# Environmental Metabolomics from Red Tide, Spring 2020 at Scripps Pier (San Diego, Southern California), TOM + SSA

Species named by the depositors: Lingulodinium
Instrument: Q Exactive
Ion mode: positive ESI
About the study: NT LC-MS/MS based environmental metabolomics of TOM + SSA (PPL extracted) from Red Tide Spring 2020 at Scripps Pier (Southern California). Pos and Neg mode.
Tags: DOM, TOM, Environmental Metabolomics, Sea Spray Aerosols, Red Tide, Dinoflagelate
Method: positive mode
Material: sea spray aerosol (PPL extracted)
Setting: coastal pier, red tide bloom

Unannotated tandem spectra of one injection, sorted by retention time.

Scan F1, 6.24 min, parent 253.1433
81.070/30
93.070/34
95.050/27
95.086/38
97.065/26
99.045/47
105.070/35
107.086/40
109.065/42
109.101/29
113.060/27
119.086/49
121.101/34
123.081/46
125.060/30
133.101/51
135.080/30
137.096/31
147.117/47
149.096/32
157.101/33
159.117/43
161.096/31
173.133/33
175.112/56
179.107/32
189.127/47
193.122/56
199.148/26
207.138/49
217.123/46
217.158/34
221.117/33
235.133/98
235.169/46
253.143/100

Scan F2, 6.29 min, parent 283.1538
81.070/52
93.070/45
95.050/34
95.086/54
97.065/42
99.044/55
105.070/35
107.086/55
109.065/45
109.101/36
111.081/35
113.060/36
119.049/35
119.086/49
121.101/45
123.081/47
131.086/34
133.101/40
135.080/43
139.075/35
145.101/40
149.096/52
151.075/33
159.117/43
163.112/33
187.112/40
205.122/70
219.138/62
223.132/38
233.117/34
237.148/37
247.133/79
247.170/55
265.144/94
265.180/50
283.152/100

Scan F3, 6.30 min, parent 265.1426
81.070/7
93.070/7
95.050/6
95.086/8
97.065/7
99.044/8
105.070/6
107.086/9
109.065/9
119.086/10
121.065/6
121.102/6
123.081/9
131.086/6
133.101/6
135.081/6
145.101/8
147.081/5
149.096/7
151.075/6
159.117/10
161.096/5
163.112/6
165.091/6
167.070/9
177.127/6
187.112/8
193.050/50
201.127/8
205.086/7
205.122/13
219.138/13
229.122/8
247.133/18
247.170/8
265.142/100

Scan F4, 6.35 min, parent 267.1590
81.070/27
93.070/22
95.050/22
95.086/33
97.065/22
99.045/46
105.070/22
107.086/33
109.065/29
109.102/23
113.060/25
119.086/30
121.101/25
123.081/36
133.101/28
135.081/29
137.096/31
145.101/22
147.117/22
149.096/23
151.075/27
161.096/30
161.133/23
163.076/26
163.112/22
165.091/23
179.107/23
189.127/35
191.107/22
203.143/39
207.101/27
207.138/26
221.154/31
231.138/60
249.149/100
267.158/87

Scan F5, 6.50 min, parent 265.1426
81.070/5
93.070/6
95.050/5
95.086/6
97.065/5
99.044/6
105.070/5
107.086/7
109.065/7
109.102/5
119.086/8
121.101/5
123.081/7
133.101/5
135.081/6
137.096/5
145.101/7
149.096/7
159.117/6
161.096/5
163.112/6
165.091/5
167.070/8
177.127/6
187.112/9
191.070/6
191.106/6
193.050/49
201.128/7
205.086/5
205.123/12
219.138/14
229.123/6
247.133/19
247.169/7
265.141/100

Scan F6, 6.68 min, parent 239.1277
81.071/29
93.070/25
95.050/22
95.086/43
99.045/26
105.070/30
107.086/36
109.065/27
109.102/33
111.044/24
113.060/22
119.086/40
121.101/34
123.081/60
125.060/22
133.101/45
135.081/22
137.096/27
143.126/22
147.117/27
151.076/20
151.112/27
161.096/41
161.133/23
163.112/26
165.091/35
175.112/32
175.148/27
179.107/100
193.122/48
203.107/24
203.143/24
207.102/27
221.118/64
221.153/55
239.125/51

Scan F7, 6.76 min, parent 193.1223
79.055/12
81.070/21
83.050/19
91.055/27
93.070/28
95.050/19
95.086/22
105.070/48
107.086/37
109.065/25
109.102/18
119.086/53
121.065/11
121.101/16
123.081/24
123.117/12
131.086/11
133.029/12
133.065/17
133.101/81
135.080/38
135.117/18
137.060/18
137.095/16
147.080/31
147.117/72
149.096/14
151.075/21
151.112/47
157.101/15
165.091/21
165.127/52
175.076/35
175.112/53
175.148/25
193.121/100

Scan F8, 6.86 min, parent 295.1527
81.070/12
87.081/14
93.070/13
95.050/9
95.086/14
97.065/10
98.985/12
99.044/21
105.070/9
107.086/11
109.065/12
109.101/10
113.060/8
119.086/12
121.065/9
121.101/10
123.081/15
127.076/8
133.101/9
135.080/11
137.096/10
139.075/8
149.096/9
151.075/9
161.096/8
163.075/8
165.091/9
175.112/10
217.122/10
231.138/10
235.131/18
259.133/9
259.169/8
277.144/21
277.180/14
295.152/100

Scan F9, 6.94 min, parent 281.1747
81.071/22
93.070/22
95.050/20
95.086/25
97.065/32
99.045/14
105.070/14
107.086/18
109.065/55
111.081/14
119.086/15
121.102/16
123.081/100
125.060/15
127.076/24
128.083/28
133.101/14
135.081/15
137.060/15
137.096/16
139.075/17
140.083/27
143.070/16
149.096/15
151.076/14
155.070/18
161.096/16
175.112/14
203.143/18
204.087/19
217.159/17
221.117/17
245.154/28
263.128/15
263.164/48
281.173/67

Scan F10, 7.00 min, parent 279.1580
81.071/6
93.070/5
95.050/5
95.086/6
99.044/6
105.070/4
107.086/6
109.065/7
109.101/4
119.086/7
121.065/4
121.102/6
123.081/6
125.096/4
133.101/5
135.081/5
137.096/4
139.075/5
145.101/5
149.024/6
149.096/4
151.076/4
159.117/4
173.133/4
177.091/4
201.128/4
215.143/4
219.057/12
219.102/6
219.138/6
233.153/5
243.139/6
261.112/5
261.149/14
261.185/4
279.157/100

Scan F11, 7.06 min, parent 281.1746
81.070/41
83.050/26
85.065/24
93.070/33
95.050/31
95.086/36
99.044/27
105.070/22
107.086/34
109.065/48
109.102/31
111.081/22
113.060/25
119.086/37
121.101/26
123.081/80
133.101/32
135.081/30
137.096/30
147.117/25
149.096/30
151.075/27
161.096/25
165.091/22
175.112/32
177.091/23
179.106/24
203.143/24
217.158/36
221.117/27
235.133/23
235.169/23
245.154/58
263.128/28
263.164/87
281.173/100

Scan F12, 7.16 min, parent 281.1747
81.070/36
83.050/39
93.070/36
95.050/31
95.086/42
97.065/22
99.044/28
105.070/26
107.086/37
109.065/37
109.101/31
119.086/30
121.101/32
123.081/46
125.096/21
133.101/32
135.081/27
137.096/31
145.101/21
147.117/23
149.096/23
151.075/25
161.096/24
165.091/27
175.112/25
203.106/24
203.143/22
217.159/32
221.117/26
221.153/26
235.133/23
235.169/24
245.154/47
263.128/28
263.164/90
281.173/100

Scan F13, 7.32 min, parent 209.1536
79.055/29
81.071/74
84.960/21
85.065/21
91.055/28
93.070/72
95.050/31
95.086/77
97.065/27
99.045/23
105.070/30
107.086/87
109.065/45
109.102/29
111.081/21
119.086/26
121.065/23
121.101/63
123.081/45
131.086/46
133.101/53
135.081/53
135.117/45
137.096/34
145.101/34
147.117/27
149.096/77
149.133/68
151.075/24
151.112/60
163.112/43
163.148/29
173.133/67
191.107/45
191.143/100
209.152/77

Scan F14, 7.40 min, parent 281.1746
81.070/36
85.065/26
93.070/30
95.050/25
95.086/41
99.045/25
105.070/25
107.086/41
109.065/36
109.101/28
111.044/24
113.060/24
119.086/30
121.065/24
121.102/25
123.081/34
133.101/33
135.081/31
137.096/51
145.101/25
147.117/27
149.096/27
151.075/26
161.096/35
163.075/38
175.112/28
179.106/28
203.143/28
217.159/37
221.117/29
221.154/24
235.169/25
245.154/50
263.128/26
263.165/100
281.173/95

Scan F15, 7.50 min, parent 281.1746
81.071/36
85.065/25
93.070/37
95.050/27
95.086/47
97.065/31
99.045/29
105.070/26
107.086/41
109.065/34
109.102/38
111.081/25
113.060/31
119.086/36
121.101/35
123.081/48
133.101/35
135.081/32
137.096/35
145.101/27
147.117/31
149.096/30
151.076/28
159.117/27
161.096/34
165.091/26
175.112/29
203.143/31
217.158/34
221.118/25
221.154/29
235.169/29
245.154/58
263.128/26
263.165/94
281.173/100

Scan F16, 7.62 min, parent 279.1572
219.174/22
220.178/100
279.157/12

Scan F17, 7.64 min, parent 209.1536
79.055/26
81.070/55
84.960/36
85.065/33
91.055/23
93.070/65
95.050/36
95.086/56
97.065/25
99.045/36
105.070/33
107.086/82
109.065/68
109.102/36
119.086/26
121.065/29
121.101/68
123.081/46
131.086/37
133.101/55
135.080/47
135.117/45
137.096/41
145.101/32
147.117/27
149.096/79
149.133/89
151.076/24
151.112/68
163.112/45
163.148/37
167.107/28
173.133/47
191.107/44
191.143/100
209.152/98

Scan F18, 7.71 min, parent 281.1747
81.071/32
83.050/21
85.065/21
93.070/28
95.050/28
95.086/35
99.045/37
105.070/21
107.086/32
109.065/33
109.102/34
111.081/23
113.060/22
119.086/27
121.101/34
123.081/39
133.101/28
135.081/24
137.096/25
147.081/26
147.117/24
149.060/30
149.096/25
151.076/26
151.112/25
161.096/22
165.091/21
179.070/23
189.127/21
203.143/22
217.159/24
221.153/25
245.154/49
263.128/20
263.164/100
281.174/91

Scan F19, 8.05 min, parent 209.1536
79.055/18
81.070/38
84.960/26
85.065/17
91.055/18
93.070/53
95.050/50
95.086/39
97.065/18
99.044/17
99.081/18
105.070/27
107.086/64
109.065/55
109.102/25
111.081/20
119.086/18
121.065/20
121.101/49
123.081/80
131.086/29
133.101/40
135.081/37
135.117/42
137.096/32
145.101/25
147.117/18
149.096/66
149.133/56
151.112/57
163.112/26
163.148/24
173.133/36
191.107/32
191.143/65
209.152/100

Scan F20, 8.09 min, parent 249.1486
81.070/8
85.065/11
93.070/8
95.050/7
95.086/10
105.070/9
107.086/12
109.065/9
109.102/7
119.086/13
121.101/10
123.044/7
123.081/8
131.086/7
133.101/13
135.081/6
145.101/9
147.080/9
147.117/10
149.096/7
161.096/10
161.133/9
171.117/8
175.075/12
175.112/8
185.133/7
189.091/11
189.127/21
191.107/7
203.107/7
203.143/15
213.128/8
231.103/8
231.138/33
231.174/10
249.147/100

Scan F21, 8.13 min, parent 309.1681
81.070/11
83.050/8
93.070/9
95.050/7
95.086/12
97.065/8
99.045/10
105.070/7
107.086/11
109.065/10
109.101/12
111.081/7
113.060/7
119.086/8
121.101/10
123.081/13
125.060/6
127.075/6
133.101/10
135.081/7
135.117/7
137.096/8
139.076/7
145.101/7
147.117/6
149.096/6
151.076/7
163.112/6
165.018/8
165.091/6
231.138/6
249.148/6
273.185/12
291.159/11
291.196/19
309.168/100

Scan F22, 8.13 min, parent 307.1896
81.070/8
83.050/5
85.065/5
93.070/8
95.049/7
95.086/11
97.065/7
99.044/8
105.070/5
107.086/9
109.065/9
109.101/8
111.045/5
111.081/6
113.060/10
119.086/8
121.101/7
123.081/9
131.086/6
133.101/7
134.096/15
135.081/6
135.117/5
137.096/7
139.075/5
145.101/5
147.117/5
149.096/7
157.122/8
173.132/5
191.143/6
209.154/8
247.132/6
271.169/5
289.180/12
307.188/100

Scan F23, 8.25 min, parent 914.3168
337.023/40
393.086/100
449.149/47

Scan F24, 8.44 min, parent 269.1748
81.070/35
83.050/15
83.086/12
93.070/24
95.086/37
97.065/12
105.070/15
107.086/24
109.102/34
111.044/100
111.081/12
115.039/26
119.086/33
121.101/48
123.117/12
131.086/16
133.101/25
135.081/12
135.117/17
137.096/12
145.101/12
147.117/12
149.133/17
157.101/19
159.117/50
173.133/23
177.127/12
183.117/20
186.975/13
201.128/18
219.138/16
233.154/35
233.189/12
251.165/24
251.201/31
269.173/57

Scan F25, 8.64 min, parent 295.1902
81.070/54
85.065/30
93.070/40
95.050/43
95.086/61
97.065/33
99.045/31
107.086/54
109.065/51
109.101/65
113.060/28
119.086/41
121.101/51
123.081/48
127.076/32
133.101/42
135.081/32
135.117/40
137.096/37
147.117/34
149.096/33
151.075/29
161.096/30
165.078/31
166.082/34
171.138/47
172.141/100
217.159/33
235.134/33
245.154/29
259.170/37
263.164/37
277.180/65
277.216/30
278.207/33
295.189/100

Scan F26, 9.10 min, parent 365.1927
79.055/11
81.070/24
83.050/16
85.065/17
93.070/22
95.050/20
95.086/29
97.065/18
99.044/22
101.060/16
105.070/11
107.086/25
109.065/21
109.102/31
111.044/10
111.081/17
113.060/19
119.086/16
121.101/19
123.081/26
125.060/12
125.096/17
127.075/14
133.101/14
135.080/11
135.117/10
137.096/15
139.076/16
149.097/11
151.075/13
151.112/10
153.091/13
165.091/13
171.138/18
347.225/11
365.193/100

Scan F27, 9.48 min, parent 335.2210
79.055/6
81.070/15
85.065/8
89.060/15
91.055/7
93.070/15
95.050/8
95.086/18
97.065/7
105.070/11
107.086/15
109.065/9
109.102/22
111.081/7
113.060/8
119.086/12
121.102/15
123.081/13
123.117/7
125.096/6
131.086/7
133.101/9
135.080/7
135.117/6
137.096/10
141.091/8
145.101/11
149.096/7
151.076/7
153.091/7
159.117/7
201.164/40
271.206/10
299.201/9
317.211/13
335.220/100

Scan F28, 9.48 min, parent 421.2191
81.070/48
83.050/30
85.065/29
93.070/44
95.050/44
95.086/54
97.065/39
99.045/37
99.081/24
105.070/24
107.086/52
109.065/37
109.102/62
111.044/25
111.081/37
113.060/30
119.086/31
121.101/40
123.081/42
125.060/24
125.096/35
127.076/29
133.101/25
135.080/28
137.096/29
139.075/30
141.091/32
151.075/25
153.091/31
155.071/25
155.107/22
165.091/25
167.107/22
169.086/22
183.102/24
421.218/100

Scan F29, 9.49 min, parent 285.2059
79.055/9
81.071/38
83.086/21
85.065/10
85.102/29
91.055/19
93.070/39
95.050/10
95.086/47
97.065/18
97.102/13
105.070/16
107.086/26
109.065/11
109.102/36
111.081/18
113.060/9
113.096/36
119.086/27
121.101/30
123.081/16
123.117/17
125.096/10
133.101/39
135.117/18
137.096/21
139.112/11
147.117/20
151.112/17
189.164/13
203.180/27
221.190/87
231.174/11
249.185/100
267.196/52
285.205/61

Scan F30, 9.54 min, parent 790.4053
83.050/5
175.015/20
231.078/5
275.068/7
331.131/100
387.193/90

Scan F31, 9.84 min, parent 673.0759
191.989/4
229.020/5
237.995/6
290.032/8
291.039/33
292.047/9
305.055/12
337.045/5
347.102/100
379.092/5

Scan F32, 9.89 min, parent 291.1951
81.071/15
91.055/7
93.070/12
95.050/7
95.086/18
99.081/11
105.070/8
107.086/20
109.065/12
109.102/21
119.086/10
121.065/9
121.101/13
123.081/15
123.117/9
127.076/9
131.086/7
133.101/11
135.081/7
135.117/10
145.102/8
147.117/9
149.096/8
149.132/7
151.112/14
159.117/8
163.112/7
175.112/10
179.107/8
191.143/9
219.138/21
245.191/7
259.133/6
273.150/7
273.185/24
291.194/100

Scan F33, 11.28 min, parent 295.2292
182.097/13
196.112/31
210.128/100
224.143/69
238.159/12
252.175/7
266.190/30

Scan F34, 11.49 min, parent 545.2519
170.970/5
179.016/13
235.079/76
263.146/4
291.141/100
309.152/10
331.022/21
365.214/20
387.085/95
429.132/5

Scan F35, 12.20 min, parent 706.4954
327.079/14
383.140/30
439.203/53
495.266/100
551.329/56
607.392/50
663.454/31

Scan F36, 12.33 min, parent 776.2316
91.058/61
149.045/16
167.056/22
223.064/33
225.043/24
227.023/6
239.095/5
268.978/16
281.051/14
283.031/5
285.010/60
297.083/7
299.062/83
303.020/11
341.017/7
342.997/5
344.976/6
355.070/100
359.029/63
371.101/25
373.081/10
415.036/5
429.089/22
445.119/5

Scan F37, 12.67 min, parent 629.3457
179.016/13
235.079/75
291.141/100
309.152/17
331.023/20
365.215/39
387.085/74

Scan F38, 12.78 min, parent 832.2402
91.058/56
149.045/24
167.055/31
221.084/22
225.043/27
227.022/6
239.095/50
268.979/8
281.051/13
283.030/7
285.009/40
299.061/96
303.020/6
341.018/4
342.996/5
344.977/19
355.070/100
359.029/31
373.080/12
415.038/14
418.995/7
429.091/12

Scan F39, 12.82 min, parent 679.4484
327.078/7
339.078/22
381.125/30
383.141/15
395.141/15
437.188/56
439.204/20
451.203/11
493.250/87
495.266/21
507.266/6
511.246/5
549.312/100
551.328/7
605.376/91
661.438/75

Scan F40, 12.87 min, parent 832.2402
91.058/61
149.045/23
167.055/35
221.084/21
225.043/24
227.022/6
239.095/55
268.979/10
281.051/12
283.030/6
285.010/43
299.062/93
303.022/6
344.976/17
355.070/100
359.029/30
373.081/11
415.036/10
418.995/9
429.092/9
